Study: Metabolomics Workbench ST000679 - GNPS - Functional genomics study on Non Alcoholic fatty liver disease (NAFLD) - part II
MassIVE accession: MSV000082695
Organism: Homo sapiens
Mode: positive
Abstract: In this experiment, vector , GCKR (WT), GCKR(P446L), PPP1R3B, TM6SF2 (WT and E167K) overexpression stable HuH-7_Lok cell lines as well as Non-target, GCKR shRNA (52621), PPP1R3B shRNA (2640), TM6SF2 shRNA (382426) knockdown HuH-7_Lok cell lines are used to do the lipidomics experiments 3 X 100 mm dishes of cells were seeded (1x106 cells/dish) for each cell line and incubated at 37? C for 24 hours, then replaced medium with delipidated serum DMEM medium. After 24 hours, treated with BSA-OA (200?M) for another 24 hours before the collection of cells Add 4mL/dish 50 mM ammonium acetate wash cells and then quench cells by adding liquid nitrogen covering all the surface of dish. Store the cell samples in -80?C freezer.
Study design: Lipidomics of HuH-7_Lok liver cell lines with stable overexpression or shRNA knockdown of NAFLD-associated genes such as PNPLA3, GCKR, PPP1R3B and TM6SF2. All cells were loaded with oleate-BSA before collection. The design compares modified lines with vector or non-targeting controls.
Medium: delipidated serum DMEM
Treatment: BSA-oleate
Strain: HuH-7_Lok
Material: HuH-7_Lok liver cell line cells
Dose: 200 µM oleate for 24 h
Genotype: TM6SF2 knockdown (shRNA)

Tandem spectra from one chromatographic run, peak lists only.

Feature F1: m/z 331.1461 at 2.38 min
(91.056, 58); (149.023, 71); (150.027, 58); (205.098, 108); (206.088, 37); (220.126, 642); (223.146, 38); (225.063, 49); (234.143, 68); (235.148, 564); (236.126, 42); (236.158, 35); (237.161, 52); (251.141, 98); (313.133, 83); (313.275, 43); (313.322, 63); (314.136, 40); (314.149, 71); (314.174, 47); (314.271, 45); (331.146, 999)

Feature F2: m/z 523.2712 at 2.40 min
(59.063, 111); (132.010, 12); (184.076, 10); (211.092, 44); (235.153, 9); (267.110, 10); (301.138, 8); (331.140, 25); (366.316, 23); (403.212, 24); (403.232, 9); (436.350, 54); (463.163, 13); (463.201, 13); (487.339, 40); (505.360, 17); (506.365, 10); (521.626, 17); (523.273, 999)

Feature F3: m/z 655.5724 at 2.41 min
(59.061, 29); (301.140, 138); (301.303, 21); (327.227, 82); (349.212, 30); (351.088, 34); (351.222, 199); (351.251, 26); (376.330, 39); (377.267, 107); (377.296, 24); (377.344, 16); (524.373, 44); (579.496, 110); (579.517, 45); (582.262, 19); (595.213, 34); (597.520, 49); (599.269, 43); (637.285, 20); (638.372, 20); (655.567, 999)

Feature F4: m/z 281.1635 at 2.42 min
(121.029, 31); (122.031, 43); (123.032, 40); (149.023, 630); (150.025, 921); (151.028, 999); (205.089, 44); (206.087, 101); (207.092, 190); (245.223, 35); (281.166, 286)

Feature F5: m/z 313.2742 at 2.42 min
(91.054, 642); (121.035, 52); (149.023, 999); (205.087, 340); (220.120, 42); (239.066, 68); (271.123, 39); (281.254, 37); (296.186, 40); (313.275, 230)

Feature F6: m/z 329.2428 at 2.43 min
(59.060, 22); (80.971, 26); (95.086, 19); (98.984, 267); (153.131, 24); (174.990, 95); (175.004, 19); (176.989, 26); (203.168, 28); (250.995, 54); (252.997, 121); (262.222, 24); (270.153, 40); (281.297, 49); (293.313, 75); (310.323, 34); (311.239, 26); (311.313, 585); (312.302, 43); (312.312, 34); (313.152, 26); (329.247, 999)

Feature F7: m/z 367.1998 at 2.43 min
(88.073, 23); (88.113, 472); (89.077, 30); (89.115, 227); (279.147, 18); (280.095, 35); (284.135, 18); (301.132, 24); (307.001, 28); (307.231, 48); (322.313, 115); (325.177, 19); (349.316, 20); (367.201, 999)

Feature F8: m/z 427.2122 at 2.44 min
(59.060, 36); (105.027, 25); (189.130, 17); (197.127, 9); (307.221, 40); (307.248, 43); (326.192, 11); (326.205, 15); (326.219, 11); (345.202, 26); (345.215, 88); (367.202, 182); (367.222, 27); (367.249, 59); (367.271, 35); (367.280, 8); (368.263, 24); (383.183, 40); (386.256, 8); (392.290, 8); (392.367, 16); (427.216, 999)

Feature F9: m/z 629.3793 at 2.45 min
(89.060, 74); (133.085, 173); (134.090, 46); (177.112, 107); (178.117, 65); (265.164, 41); (286.278, 42); (301.137, 96); (345.212, 100); (346.210, 139); (347.225, 109); (351.230, 999); (415.255, 191); (416.255, 229); (500.245, 66); (547.363, 84); (569.223, 60); (612.330, 60); (612.357, 93); (612.474, 920); (627.453, 44); (629.379, 921)

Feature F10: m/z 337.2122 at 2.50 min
(59.063, 999); (254.163, 32); (279.092, 112); (337.217, 735)

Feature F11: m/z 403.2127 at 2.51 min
(321.210, 999); (339.217, 42); (343.200, 229); (362.237, 82); (403.213, 512)

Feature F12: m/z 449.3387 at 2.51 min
(59.063, 924); (184.073, 38); (306.246, 74); (307.230, 33); (337.188, 35); (367.297, 90); (389.237, 205); (389.292, 37); (391.173, 56); (407.249, 57); (408.265, 143); (431.361, 78); (449.338, 999)

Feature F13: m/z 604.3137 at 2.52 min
(321.209, 162); (322.214, 152); (339.223, 9); (386.157, 6); (441.328, 9); (543.254, 5); (587.414, 6); (602.379, 5); (604.316, 999)

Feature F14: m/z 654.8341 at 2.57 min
(337.023, 67); (393.085, 62); (469.116, 39); (525.180, 194); (526.182, 41); (581.242, 625); (582.246, 181); (637.305, 999); (638.310, 595)

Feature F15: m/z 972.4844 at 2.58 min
(581.242, 184); (637.304, 999); (638.310, 140); (654.331, 393); (655.338, 41); (972.481, 252)

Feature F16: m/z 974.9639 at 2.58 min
(581.244, 148); (637.304, 999); (638.309, 140); (639.311, 46); (654.330, 206); (655.335, 34); (659.286, 690); (660.290, 72); (966.442, 34); (974.959, 599)

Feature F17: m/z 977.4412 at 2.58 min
(659.287, 999); (660.290, 122); (977.438, 779)

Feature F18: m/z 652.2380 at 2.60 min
(295.192, 31); (321.201, 45); (322.213, 121); (579.233, 121); (592.461, 45); (635.289, 999); (637.281, 74); (637.306, 104)

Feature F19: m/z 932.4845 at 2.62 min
(581.245, 150); (637.306, 999); (654.332, 302); (932.490, 98)

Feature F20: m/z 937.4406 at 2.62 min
(301.142, 386); (637.300, 30); (659.289, 985); (937.440, 999)

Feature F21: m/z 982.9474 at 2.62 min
(581.242, 147); (637.305, 994); (638.305, 65); (654.329, 227); (675.263, 999); (676.255, 49); (676.285, 46); (982.946, 512)

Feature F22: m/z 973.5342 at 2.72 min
(581.242, 165); (582.241, 148); (583.246, 36); (637.305, 999); (638.309, 863); (639.312, 285); (654.331, 279); (655.334, 255); (656.337, 82)

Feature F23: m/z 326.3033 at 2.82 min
(81.068, 21); (88.112, 51); (149.017, 28); (151.031, 29); (153.129, 29); (155.028, 29); (164.999, 34); (225.127, 35); (229.111, 40); (243.084, 36); (281.168, 29); (284.163, 74); (284.196, 20); (285.163, 138); (285.177, 30); (291.185, 30); (309.138, 82); (309.207, 46); (309.226, 97); (309.248, 40); (309.267, 59); (326.304, 999)

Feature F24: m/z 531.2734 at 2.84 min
(119.086, 477); (133.065, 94); (235.147, 30); (243.102, 20); (263.127, 84); (307.118, 51); (397.199, 125); (411.179, 80); (531.275, 999)

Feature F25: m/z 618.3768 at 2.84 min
(88.071, 20); (88.113, 336); (119.081, 16); (312.319, 19); (347.233, 27); (531.269, 128); (583.383, 88); (618.382, 999)

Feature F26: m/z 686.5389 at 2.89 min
(149.022, 300); (156.117, 32); (167.030, 78); (205.088, 86); (261.149, 82); (279.157, 337); (313.143, 32); (330.005, 40); (379.289, 49); (380.275, 28); (391.284, 841); (408.317, 37); (545.411, 52); (545.433, 42); (626.291, 54); (626.380, 94); (669.322, 28); (669.361, 78); (669.440, 53); (669.513, 128); (684.246, 38); (686.535, 999)

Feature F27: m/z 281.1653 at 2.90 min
(122.032, 37); (123.032, 38); (149.022, 540); (150.027, 777); (151.027, 999); (206.088, 70); (207.090, 153); (281.163, 297)

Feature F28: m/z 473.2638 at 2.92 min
(59.063, 129); (88.081, 15); (88.114, 110); (413.230, 53); (413.262, 13); (456.355, 42); (473.263, 999)

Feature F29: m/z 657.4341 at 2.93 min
(301.140, 999); (379.279, 333); (584.249, 49); (640.315, 175); (657.436, 216)

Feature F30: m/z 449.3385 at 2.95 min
(59.063, 498); (184.080, 34); (348.226, 93); (363.294, 48); (367.268, 48); (386.353, 98); (386.371, 55); (413.224, 38); (414.357, 115); (449.341, 999)
